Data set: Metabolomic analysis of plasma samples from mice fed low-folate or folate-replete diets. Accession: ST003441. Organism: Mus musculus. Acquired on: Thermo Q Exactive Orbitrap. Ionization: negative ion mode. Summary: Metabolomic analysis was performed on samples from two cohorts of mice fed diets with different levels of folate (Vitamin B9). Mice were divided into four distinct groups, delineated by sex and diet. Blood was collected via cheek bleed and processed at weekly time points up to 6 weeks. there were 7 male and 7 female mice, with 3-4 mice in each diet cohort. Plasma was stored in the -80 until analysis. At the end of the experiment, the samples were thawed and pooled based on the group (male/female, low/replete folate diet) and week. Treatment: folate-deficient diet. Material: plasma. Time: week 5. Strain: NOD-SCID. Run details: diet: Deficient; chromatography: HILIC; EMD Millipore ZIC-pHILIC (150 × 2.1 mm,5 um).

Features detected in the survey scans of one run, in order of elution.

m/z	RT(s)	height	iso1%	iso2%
176.039	200	3.0e5	8	5
229.039	200	1.6e5	-	-
204.982	201	7.8e4	-	-
113.036	201	4.5e4	-	-
287.151	202	2.9e4	-	-
211.062	202	2.9e4	-	-
99.009	203	5.3e4	-	-
188.003	203	3.7e4	-	-
401.157	204	8.2e4	-	-
227.104	204	7.7e4	-	-
174.056	204	5.7e4	-	-
233.013	206	5.2e4	-	-
376.017	207	2.1e5	21	-
169.000	207	4.7e4	-	-
150.989	207	2.7e4	-	-
186.078	208	5.4e4	-	-
126.987	208	4.3e4	-	-
224.033	208	3.3e4	-	-
158.119	209	5.1e4	-	-
96.960	209	3.2e4	-	-
231.078	210	7.9e4	-	-
104.072	210	5.8e4	-	-
188.057	210	4.6e4	-	-
343.163	212	9.2e4	21	-
467.142	212	3.0e4	-	-
132.067	212	2.8e4	-	-
261.088	213	6.8e4	-	-
139.077	214	5.9e4	-	-
210.089	214	2.9e4	-	-
138.056	215	5.4e4	-	-
297.146	215	3.3e4	-	-
343.064	215	2.8e4	-	-
106.041	216	7.8e4	-	-
255.089	218	5.0e4	-	-
282.984	218	4.8e4	-	-
186.056	218	2.9e4	-	-
180.034	219	1.8e5	-	-
93.046	219	2.9e4	-	-
193.062	220	7.5e4	-	-
237.092	220	4.0e4	-	-
227.068	220	3.1e4	-	-
147.067	221	7.7e4	-	-
264.001	221	5.0e4	-	-
251.104	221	4.1e4	-	-
202.109	221	2.9e4	-	-
82.030	221	2.7e4	-	-
173.046	222	6.9e4	-	-
335.136	225	8.8e4	-	-
114.020	226	5.2e4	-	-
227.998	227	1.5e5	-	-
203.998	227	9.2e4	-	-
177.023	227	7.7e4	-	-
203.002	227	6.6e4	-	-
233.013	227	5.7e4	-	-
133.992	228	4.0e4	-	-
283.083	230	7.0e4	-	-
238.022	230	6.5e4	-	-
191.083	230	3.5e4	-	-
292.892	230	3.2e4	-	-
275.096	230	3.0e4	-	-
229.120	231	9.2e4	-	-
375.167	231	4.7e4	-	-
474.843	231	3.2e4	-	-
238.076	232	2.8e4	-	-
164.117	232	2.8e4	-	-
261.044	233	1.7e5	-	-
220.066	233	5.7e4	-	-
202.018	236	3.5e4	-	-
79.957	237	1.3e5	-	-
302.929	237	3.0e4	-	-
378.033	238	4.7e4	-	-
226.049	238	3.5e4	-	-
220.937	239	7.3e4	-	-
136.041	240	2.7e4	-	-
252.088	242	1.6e5	15	-
158.061	242	5.3e4	-	-
251.079	242	3.1e4	-	-
229.145	242	2.8e4	-	-
166.047	242	2.7e4	-	-
385.968	243	5.4e4	-	-
135.945	243	5.3e4	-	-
273.977	243	4.0e4	-	-
507.953	243	3.4e4	-	-
125.900	244	1.4e5	-	-
233.985	244	1.2e5	-	-
463.946	244	1.1e5	-	-
213.002	244	1.1e5	-	-
446.995	244	7.3e4	-	-
116.051	244	2.9e4	-	-
79.957	245	2.4e5	-	-
423.091	245	9.3e4	-	-
132.045	245	8.6e4	-	-
211.923	246	5.9e4	-	-
226.182	246	2.8e4	-	-
136.992	248	7.1e4	-	-
107.050	249	1.9e5	11	-
212.015	249	1.0e5	-	-
165.056	249	8.4e4	-	-
172.098	249	4.8e4	-	-
219.172	249	4.3e4	-	-
201.017	249	3.6e4	-	-
106.043	249	2.7e4	-	-
390.124	250	4.7e4	-	-
242.962	250	3.1e4	-	-
120.997	250	2.7e4	-	-
148.906	251	1.4e5	-	-
298.914	251	1.1e5	-	-
271.130	251	3.2e4	-	-
115.040	252	2.6e5	-	-
164.987	252	4.4e4	-	-
221.183	252	4.0e4	-	-
180.067	252	2.9e4	-	-
353.001	253	2.0e5	17	-
131.072	253	1.7e5	-	-
94.983	253	6.6e4	-	-
259.130	253	6.5e4	-	-
430.978	253	3.6e4	-	-
235.841	255	4.7e4	-	-
272.884	255	4.2e4	-	-
208.029	255	3.1e4	-	-
100.986	256	7.4e4	-	-
178.881	257	1.8e5	-	-
180.879	257	7.6e4	-	-
396.043	257	5.8e4	-	-
237.840	257	3.6e4	-	-
111.009	257	2.9e4	-	-
188.093	258	1.4e5	-	-
225.088	258	3.9e4	-	-
453.200	258	3.3e4	-	-
140.978	259	3.5e4	-	-
150.903	259	2.7e4	-	-
269.140	261	4.0e4	-	-
200.003	262	1.9e5	-	-
112.041	262	1.4e5	-	-
387.142	264	9.2e4	-	-
158.083	264	3.9e4	-	-
419.114	264	3.0e4	-	-
215.104	267	1.9e5	-	-
197.958	267	6.0e4	-	-
197.155	267	5.6e4	-	-
134.047	267	4.3e4	-	-
275.936	267	3.4e4	-	-
273.081	267	3.1e4	-	-
862.560	267	2.7e4	-	-
157.992	268	7.8e4	-	-
86.025	268	3.2e4	-	-
219.088	269	1.2e5	-	-
223.076	269	4.7e4	-	-
338.137	270	4.4e4	-	-
195.034	271	4.4e4	-	-
400.055	273	7.9e4	-	-
322.078	273	4.6e4	-	-
87.010	273	4.1e4	-	-
113.025	273	3.4e4	-	-
131.035	273	3.1e4	-	-
273.048	274	3.3e4	-	-
392.069	275	4.5e4	-	-
440.873	275	3.8e4	-	-
175.081	275	2.9e4	-	-
185.013	276	2.9e5	-	-
221.094	276	5.0e4	-	-
385.166	276	4.5e4	-	-
348.043	277	2.6e5	12	7
202.073	279	7.1e4	-	-
112.972	279	2.9e4	-	-
371.144	280	5.3e4	-	-
256.156	280	4.4e4	-	-
293.116	280	3.3e4	-	-
155.002	280	3.0e4	-	-
145.051	281	1.3e5	-	-
150.018	281	3.3e4	-	-
402.982	282	2.8e4	-	-
221.031	283	2.4e5	9	-
99.009	283	4.0e4	-	-
164.058	283	3.3e4	-	-
117.019	285	2.9e5	-	-
149.046	285	8.2e4	-	-
73.030	285	7.8e4	-	-
189.004	285	4.9e4	-	-
135.030	285	3.4e4	-	-
472.974	286	6.7e4	-	-
161.010	286	3.2e4	-	-
114.020	287	5.8e4	-	-
394.996	287	5.1e4	-	-
117.056	287	4.5e4	-	-
160.062	288	7.6e4	-	-
380.906	288	4.2e4	-	-
100.041	288	2.9e4	-	-
110.036	289	3.6e4	-	-
174.056	291	3.4e4	-	-
180.016	291	2.7e4	-	-
147.067	292	9.9e4	-	-
208.062	293	3.0e4	-	-
465.101	294	6.4e4	-	-
88.040	294	3.2e4	-	-
188.057	294	3.2e4	-	-
418.148	294	3.0e4	-	-
174.094	297	3.5e4	-	-
130.051	298	9.3e4	-	-
135.971	298	3.7e4	-	-
